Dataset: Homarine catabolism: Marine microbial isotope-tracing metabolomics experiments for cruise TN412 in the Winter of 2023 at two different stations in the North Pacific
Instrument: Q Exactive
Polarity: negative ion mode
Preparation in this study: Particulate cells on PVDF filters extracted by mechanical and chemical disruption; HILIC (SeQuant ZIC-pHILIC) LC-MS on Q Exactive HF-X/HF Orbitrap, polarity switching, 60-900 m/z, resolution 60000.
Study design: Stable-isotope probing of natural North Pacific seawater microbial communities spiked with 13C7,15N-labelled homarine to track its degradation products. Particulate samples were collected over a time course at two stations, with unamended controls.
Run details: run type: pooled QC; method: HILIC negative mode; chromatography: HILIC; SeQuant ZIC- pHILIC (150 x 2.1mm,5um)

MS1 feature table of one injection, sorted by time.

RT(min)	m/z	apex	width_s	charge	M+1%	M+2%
9.58	377.603	1.6e5	12	-	-	-
9.58	202.820	8.2e4	24	-	-	-
9.58	115.039	8.0e4	10	-	-	-
9.58	240.992	6.2e4	9	-	-	-
9.58	222.765	5.5e4	15	-	-	-
9.60	158.844	1.3e5	19	-	-	-
9.60	177.869	9.1e4	15	-	-	-
9.60	93.028	5.1e4	8	-	-	-
9.60	169.098	5.1e4	7	-	-	-
9.60	302.683	4.9e4	7	-	-	-
9.61	320.729	1.2e5	16	-	-	-
9.61	303.681	1.1e5	31	-	-	-
9.61	254.882	1.1e5	12	-	-	-
9.61	301.683	9.2e4	33	-	-	-
9.61	188.057	8.7e4	8	-	-	-
9.61	290.007	8.1e4	16	-	-	-
9.61	119.035	8.0e4	7	-	-	-
9.61	124.027	7.6e4	10	-	-	-
9.61	123.981	6.3e4	10	-	-	-
9.61	226.945	6.0e4	10	-	-	-
9.61	292.005	5.7e4	7	-	-	-
9.63	61.001	4.4e5	117	-	-	-
9.63	178.843	2.5e5	27	-	-	-
9.63	180.841	2.4e5	28	-	-	-
9.63	155.001	1.7e5	11	-	-	-
9.63	162.840	1.3e5	18	-	-	-
9.63	304.729	7.6e4	18	-	-	-
9.63	212.132	6.0e4	5	-	-	-
9.63	255.100	5.0e4	10	-	-	-
9.64	200.822	2.2e5	18	-	-	-
9.64	137.046	1.0e5	7	-	-	-
9.64	78.931	8.1e4	20	-	-	-
9.64	78.905	6.7e4	20	-	-	-
9.64	292.691	5.2e4	10	-	-	-
9.66	76.987	2.4e5	7	-	-	-
9.66	322.727	1.0e5	16	-	-	-
9.66	386.640	7.3e4	10	-	-	-
9.66	302.731	7.0e4	18	-	-	-
9.66	129.091	5.9e4	32	-	-	-
9.69	61.004	7.2e4	5	-	-	-
9.70	261.742	1.5e5	16	-	-	-
9.70	252.884	8.2e4	37	-	-	-
9.70	346.709	6.6e4	12	-	-	-
9.70	305.679	5.7e4	5	-	-	-
9.72	61.017	3.3e5	6	-	-	-
9.72	76.969	2.8e5	48	-	-	-
9.72	61.115	2.0e5	47	-	-	-
9.72	258.814	1.4e5	20	-	-	-
9.72	80.877	6.0e4	6	-	-	-
9.72	116.034	5.5e4	10	-	-	-
9.73	61.036	9.2e4	17	-	-	-
9.73	148.112	6.4e4	15	-	-	-
9.73	115.039	5.8e4	6	-	-	-
9.73	119.048	5.0e4	7	-	-	-
9.75	75.008	4.2e5	29	-	-	-
9.77	86.024	3.5e5	101	-	-	-
9.77	138.066	3.4e5	7	-	-	-
9.77	96.056	2.4e5	38	-	-	-
9.77	104.024	1.4e5	5	-	-	-
9.77	140.046	1.3e5	15	-	-	-
9.77	94.004	1.2e5	11	-	-	-
9.77	117.045	1.2e5	9	-	-	-
9.77	117.020	1.2e5	12	-	-	-
9.77	204.089	1.1e5	5	-	-	-
9.77	188.094	1.1e5	9	-	-	-
9.77	188.057	9.6e4	8	-	-	-
9.77	72.008	9.1e4	25	-	-	-
9.77	122.071	8.8e4	28	-	-	-
9.77	84.027	8.0e4	8	-	-	-
9.77	137.046	7.7e4	5	-	-	-
9.77	138.906	7.5e4	27	-	-	-
9.77	117.091	7.4e4	40	-	-	-
9.77	154.061	6.7e4	23	-	-	-
9.77	110.024	6.2e4	24	-	-	-
9.77	242.105	6.0e4	8	-	-	-
9.77	151.039	5.6e4	21	-	-	-
9.78	96.911	1.1e5	19	-	-	-
9.78	150.030	9.4e4	24	-	-	-
9.78	99.055	7.1e4	9	-	-	-
9.78	96.044	4.5e4	20	-	-	-
9.80	61.017	1.8e5	10	-	-	-
9.81	76.003	9.9e4	8	-	-	-
9.81	305.679	9.2e4	7	-	-	-
9.81	218.896	9.0e4	11	-	-	-
9.81	194.900	8.9e4	8	-	-	-
9.81	125.071	6.1e4	12	-	-	-
9.81	123.067	5.2e4	10	-	-	-
9.83	237.089	6.2e4	26	-	-	-
9.83	131.060	6.0e4	10	-	-	-
9.83	199.062	4.8e4	14	-	-	-
9.84	76.990	2.5e5	110	-	-	-
9.84	72.992	7.3e4	8	-	-	-
9.84	93.028	5.3e4	23	-	-	-
9.86	304.680	6.7e4	7	-	-	-
9.88	200.057	7.2e4	21	-	-	-
9.88	103.998	6.5e4	31	-	-	-
9.88	93.045	6.2e4	31	-	-	-
9.88	112.039	6.1e4	24	-	-	-
9.88	302.683	4.6e4	8	-	-	-
9.88	224.094	4.6e4	15	-	-	-
9.89	169.098	4.8e4	6	-	-	-
9.91	176.057	6.2e4	18	-	-	-
9.91	170.046	4.9e4	7	-	-	-
9.92	192.972	7.1e4	25	-	-	-
9.92	61.036	6.2e4	42	-	-	-
9.94	134.981	1.3e5	28	-	-	-
9.94	138.019	6.8e4	34	-	-	-
9.94	191.975	5.7e4	26	-	-	-
9.94	73.016	5.2e4	8	-	-	-
9.95	214.081	1.6e5	48	-	-	-
9.95	180.958	8.0e4	16	-	-	-
9.98	75.993	2.2e5	51	-	-	-
9.98	211.073	8.7e4	22	-	-	-
10.00	134.054	5.6e4	7	-	-	-
10.00	158.054	5.3e4	14	-	-	-
10.01	132.983	4.2e5	29	-	-	-
10.01	148.961	4.9e4	18	-	-	-
10.03	133.984	1.0e5	27	-	-	-
10.03	238.949	5.8e4	10	-	-	-
10.03	187.073	4.7e4	14	-	-	-
10.03	146.046	4.6e4	12	-	-	-
10.04	172.976	1.0e5	19	-	-	-
10.04	134.960	8.1e4	31	-	-	-
10.04	169.098	7.1e4	13	-	-	-
10.06	140.965	1.4e5	25	-	-	-
10.06	116.927	9.1e4	18	-	-	-
10.06	213.089	8.5e4	8	-	-	-
10.06	147.056	5.4e4	6	-	-	-
10.08	190.974	1.6e5	25	-	-	-
10.08	198.956	6.3e4	20	-	-	-
10.09	268.071	6.8e4	17	-	-	-
10.11	111.055	2.9e5	27	-	-	-
10.11	90.970	2.0e5	78	-	-	-
10.11	135.067	1.6e5	6	-	-	-
10.11	174.067	1.0e5	25	-	-	-
10.11	253.093	9.3e4	11	-	-	-
10.11	94.040	8.0e4	38	-	-	-
10.11	176.082	7.6e4	25	-	-	-
10.11	179.057	7.6e4	25	-	-	-
10.11	122.054	5.6e4	14	-	-	-
10.11	149.035	5.0e4	8	-	-	-
10.12	256.947	6.0e4	22	-	-	-
10.12	141.066	5.0e4	14	-	-	-
10.14	61.002	2.1e5	5	-	-	-
10.14	63.999	6.4e4	27	-	-	-
10.21	94.913	1.1e5	6	-	-	-
10.21	73.016	6.8e4	38	-	-	-
10.21	180.066	5.6e4	15	-	-	-
10.21	180.077	4.5e4	36	-	-	-
10.23	80.964	3.6e5	38	-	-	-
10.23	89.013	2.4e5	15	-	-	-
10.23	184.062	1.5e5	7	-	-	-
10.23	119.060	1.5e5	23	-	-	-
10.23	117.020	1.2e5	9	-	-	-
10.23	115.029	1.2e5	7	-	-	-
10.23	213.089	1.0e5	10	-	-	-
10.23	199.062	8.0e4	10	-	-	-
10.23	121.059	7.9e4	6	-	-	-
10.23	158.035	7.2e4	38	-	-	-
10.23	199.073	7.1e4	40	-	-	-
10.23	226.073	6.8e4	26	-	-	-
10.23	207.088	6.4e4	6	-	-	-
10.23	172.051	6.3e4	34	-	-	-
10.23	237.089	6.1e4	25	-	-	-
10.23	170.047	5.9e4	8	-	-	-
10.23	218.105	5.9e4	17	-	-	-
10.23	255.100	5.8e4	17	-	-	-
10.23	103.029	5.7e4	6	-	-	-
10.23	137.071	5.2e4	22	-	-	-
10.24	92.959	1.6e5	7	-	-	-
10.26	197.807	4.6e5	4	-	-	-
10.26	195.810	4.1e5	4	-	-	-
10.26	199.805	2.6e5	3	-	-	-
10.26	155.001	1.9e5	18	-	-	-
10.26	193.073	7.0e4	24	-	-	-
10.26	152.947	6.9e4	15	-	-	-
10.26	210.938	5.1e4	9	-	-	-
10.26	182.047	5.1e4	20	-	-	-
10.29	135.894	6.1e4	16	-	-	-
10.29	100.003	4.8e4	48	-	-	-
10.30	128.891	5.3e5	4	-	-	-
10.30	150.950	1.2e5	19	-	-	-
10.30	214.082	1.2e5	24	-	-	-
10.30	169.833	5.8e4	15	-	-	-
10.30	215.033	5.8e4	13	-	-	-
10.30	140.872	4.8e4	16	-	-	-
10.32	134.894	3.6e5	41	-	-	-
10.32	155.001	2.0e5	11	-	-	-
10.32	187.097	1.3e5	10	-	-	-
10.32	136.877	1.2e5	15	-	-	-
10.32	182.929	8.0e4	12	-	-	-
10.34	137.054	4.8e4	24	-	-	-
10.35	143.035	7.8e4	25	-	-	-
10.37	136.891	1.3e5	33	-	-	-
10.37	138.874	1.2e5	18	-	-	-
10.37	228.904	5.0e4	14	-	-	-
10.38	244.083	1.3e5	11	-	-	-
10.38	90.970	1.2e5	17	-	-	-
10.38	162.030	5.8e4	20	-	-	-
10.38	208.940	5.3e4	15	-	-	-
10.40	129.892	3.3e5	5	-	-	-
10.41	97.003	5.4e4	27	-	-	-
10.41	187.073	4.9e4	18	-	-	-
10.41	167.836	4.5e4	17	-	-	-
10.43	61.002	1.2e5	8	-	-	-
10.43	170.913	1.1e5	43	-	-	-
10.43	210.932	5.6e4	16	-	-	-
10.44	107.043	5.0e5	31	1	12	11
10.44	164.835	3.8e5	6	-	-	-
10.44	138.066	2.5e5	15	-	-	-
10.44	125.035	2.0e5	31	-	-	-
10.44	89.013	2.0e5	47	-	-	-
10.44	84.019	1.8e5	15	-	-	-
10.44	119.024	1.8e5	26	-	-	-
10.44	210.078	1.4e5	9	-	-	-
10.44	178.062	1.3e5	9	-	-	-
10.44	151.062	1.0e5	9	-	-	-
10.44	203.093	8.7e4	46	-	-	-
10.44	191.057	8.5e4	4	-	-	-
10.44	241.084	8.0e4	11	-	-	-
10.44	186.043	8.0e4	7	-	-	-
10.44	201.089	7.6e4	12	-	-	-
10.44	227.070	7.2e4	12	-	-	-
10.44	172.070	7.1e4	52	-	-	-
10.44	155.035	7.0e4	18	-	-	-
10.44	146.046	6.9e4	13	-	-	-
10.44	205.073	6.8e4	9	-	-	-
10.44	134.864	6.3e4	31	-	-	-
10.44	132.019	5.8e4	39	-	-	-
10.44	160.070	5.3e4	20	-	-	-
10.44	211.073	5.3e4	24	-	-	-
10.44	174.025	4.7e4	13	-	-	-
10.46	93.008	3.5e5	27	-	-	-
10.46	148.062	6.9e4	64	-	-	-
10.46	93.028	5.1e4	19	-	-	-
10.47	212.940	5.1e4	7	-	-	-
10.47	119.048	4.8e4	43	-	-	-
10.49	92.927	5.3e5	16	-	-	-
10.49	208.934	8.6e4	28	-	-	-
10.49	119.060	8.3e4	15	-	-	-
10.49	164.839	4.5e4	13	-	-	-
10.50	174.839	2.4e5	12	-	-	-
10.50	206.845	1.9e5	19	-	-	-
10.50	204.848	1.3e5	20	-	-	-
10.50	172.841	1.2e5	17	-	-	-
10.50	208.843	1.2e5	19	-	-	-
10.50	113.923	8.3e4	22	-	-	-
10.50	107.037	7.7e4	37	-	-	-
10.50	132.867	7.6e4	38	-	-	-
10.50	72.992	5.3e4	102	-	-	-
10.50	199.062	4.9e4	15	-	-	-
10.52	82.040	4.7e5	5	-	-	-
10.52	131.035	4.7e5	6	-	-	-
10.52	94.924	3.6e5	21	-	-	-
10.52	172.028	1.2e5	18	-	-	-
10.52	176.836	1.1e5	19	-	-	-
10.52	80.024	8.3e4	16	-	-	-
10.52	243.100	7.0e4	20	-	-	-
10.52	126.030	4.8e4	15	-	-	-
10.52	187.883	4.8e4	27	-	-	-
10.52	164.065	4.7e4	13	-	-	-
10.52	149.035	4.6e4	14	-	-	-
10.52	122.054	4.6e4	20	-	-	-
10.52	115.014	4.5e4	16	-	-	-
10.55	133.886	3.5e5	10	-	-	-
10.55	190.876	1.0e5	21	-	-	-
10.57	224.812	3.3e5	16	-	-	-
10.57	186.882	1.7e5	24	-	-	-
10.57	225.812	1.0e5	14	-	-	-
10.57	227.810	8.1e4	13	-	-	-
10.57	216.856	5.6e4	21	-	-	-
10.57	223.815	4.9e4	14	-	-	-
10.57	207.846	4.8e4	21	-	-	-
10.58	158.908	6.9e4	44	-	-	-
10.60	282.771	5.8e4	20	-	-	-
10.60	189.880	4.9e4	23	-	-	-
10.61	226.809	2.6e5	16	-	-	-
10.61	188.879	1.9e5	24	-	-	-
10.61	222.815	1.7e5	16	-	-	-
10.61	136.880	7.2e4	9	-	-	-
10.61	284.768	6.7e4	19	-	-	-
10.61	312.909	4.9e4	27	-	-	-
10.63	168.916	1.2e5	43	-	-	-
10.63	214.859	1.0e5	24	-	-	-
10.63	212.862	8.8e4	17	-	-	-
10.63	61.017	6.2e4	8	-	-	-
10.63	74.961	6.0e4	31	-	-	-
10.63	188.847	5.6e4	25	-	-	-
10.64	228.806	1.3e5	16	-	-	-
10.66	92.927	5.4e5	9	-	-	-
10.66	61.017	1.5e5	8	-	-	-
10.66	210.840	5.5e4	17	-	-	-
10.67	131.035	4.9e5	20	-	-	-
10.71	61.998	5.8e4	23	-	-	-
10.74	255.100	5.0e4	20	-	-	-
10.75	94.924	3.9e5	13	-	-	-
10.77	195.044	5.4e4	47	-	-	-
10.77	197.083	4.7e4	11	-	-	-
10.78	246.057	2.4e5	47	-	-	-
10.78	289.070	9.6e4	9	-	-	-
10.78	119.035	4.7e4	34	-	-	-
10.81	76.987	1.6e5	8	-	-	-
10.81	136.880	7.3e4	45	-	-	-
10.83	162.838	4.9e5	4	-	-	-
10.83	197.807	4.8e5	4	-	-	-
10.83	160.841	4.8e5	4	-	-	-
10.83	164.835	1.8e5	6	-	-	-
10.83	291.067	5.0e4	11	-	-	-
10.86	219.045	5.7e4	13	-	-	-
10.86	156.041	4.9e4	33	-	-	-
10.88	133.886	4.1e5	28	-	-	-
10.88	181.071	4.8e4	14	-	-	-
10.89	217.048	1.4e5	13	-	-	-
10.94	91.029	4.8e5	15	-	-	-
10.97	154.017	1.3e5	12	-	-	-
10.98	76.987	1.5e5	5	-	-	-
11.00	112.984	7.2e4	23	-	-	-
11.03	167.020	1.5e5	9	-	-	-
11.03	197.807	7.1e4	3	-	-	-
11.04	191.056	8.7e4	8	-	-	-
11.04	183.951	5.4e4	5	-	-	-
11.04	160.028	4.8e4	19	-	-	-
11.08	245.043	1.7e5	9	-	-	-
11.09	135.029	1.2e5	8	-	-	-
11.12	96.921	8.6e4	70	-	-	-
11.15	111.926	1.9e5	37	-	-	-
11.15	250.049	4.5e4	41	-	-	-
11.17	94.924	4.1e5	10	-	-	-
11.17	248.053	1.2e5	53	-	-	-
11.17	167.078	1.2e5	8	-	-	-
11.18	197.807	4.6e5	6	-	-	-
11.18	91.029	3.6e5	8	1	7	5
11.18	195.810	3.5e5	3	-	-	-
11.18	199.805	2.5e5	5	-	-	-
11.20	203.056	4.7e4	10	-	-	-
11.20	409.987	4.5e4	9	-	-	-
11.22	123.948	5.9e4	14	-	-	-
11.23	301.983	7.7e4	15	-	-	-
11.23	106.922	4.6e4	20	-	-	-
11.25	108.919	4.5e4	16	-	-	-
11.26	87.971	2.9e5	15	-	-	-
11.26	142.972	2.6e5	18	-	-	-
11.26	74.939	2.3e5	18	-	-	-
11.26	195.976	2.3e5	16	-	-	-
11.26	193.979	2.1e5	15	-	-	-
11.26	89.969	2.1e5	10	-	-	-
11.26	197.973	1.3e5	14	-	-	-
11.26	144.969	1.1e5	13	-	-	-
11.26	112.984	9.4e4	11	-	-	-
11.26	355.984	5.6e4	6	-	-	-
11.26	246.982	4.8e4	11	-	-	-
11.28	140.975	2.6e5	16	-	-	-
11.28	125.945	6.2e4	21	-	-	-
11.28	329.483	5.1e4	10	-	-	-
11.30	184.007	3.2e5	33	1	9	-
11.30	303.980	5.8e4	18	-	-	-
11.30	328.485	5.2e4	9	-	-	-
11.31	114.919	2.7e5	45	1	15	-
11.34	94.924	3.6e5	12	-	-	-
11.34	144.869	2.3e5	47	-	-	-
11.34	146.866	2.2e5	46	-	-	-
11.34	87.008	1.5e5	41	-	-	-
11.34	148.863	8.1e4	11	-	-	-
11.34	112.998	7.0e4	37	-	-	-
11.36	126.903	7.6e4	27	-	-	-
11.37	226.809	4.7e5	4	-	-	-
11.37	206.846	3.8e5	3	-	-	-
11.37	188.879	2.9e5	4	1	18	48
11.37	186.882	2.2e5	3	-	-	-
11.37	168.916	2.0e5	6	1	19	88
11.37	204.848	1.9e5	3	-	-	-
11.37	208.843	1.7e5	3	-	-	-
11.37	159.905	1.6e5	6	-	-	-
11.37	214.859	1.2e5	4	-	-	-
11.37	212.862	1.1e5	4	-	-	-
11.37	108.936	5.8e4	9	-	-	-
11.37	172.910	5.2e4	5	-	-	-
11.39	117.018	1.9e5	20	-	-	-
11.40	152.947	1.1e5	6	-	-	-
11.40	208.941	7.5e4	4	-	-	-
11.40	74.961	6.8e4	7	-	-	-
11.40	88.003	6.7e4	28	-	-	-
11.40	135.894	4.8e4	13	-	-	-
11.42	164.835	3.9e5	8	-	-	-
11.42	115.003	3.9e5	9	-	-	-
11.42	82.029	2.3e5	6	-	-	-
11.42	150.950	1.7e5	5	-	-	-
11.42	200.094	1.1e5	10	-	-	-
11.44	151.950	6.2e4	7	-	-	-
11.45	105.045	4.5e5	7	-	-	-
11.45	122.071	4.8e4	14	-	-	-
11.47	90.970	3.0e5	9	-	-	-
11.47	61.027	5.5e4	11	-	-	-
11.48	129.018	3.5e5	9	-	-	-
11.48	85.028	1.4e5	11	-	-	-
11.48	76.987	1.4e5	9	-	-	-
11.48	115.039	8.0e4	18	-	-	-
11.48	311.897	4.6e4	14	-	-	-
11.50	76.990	4.4e5	9	-	-	-
11.50	160.070	4.6e4	9	-	-	-
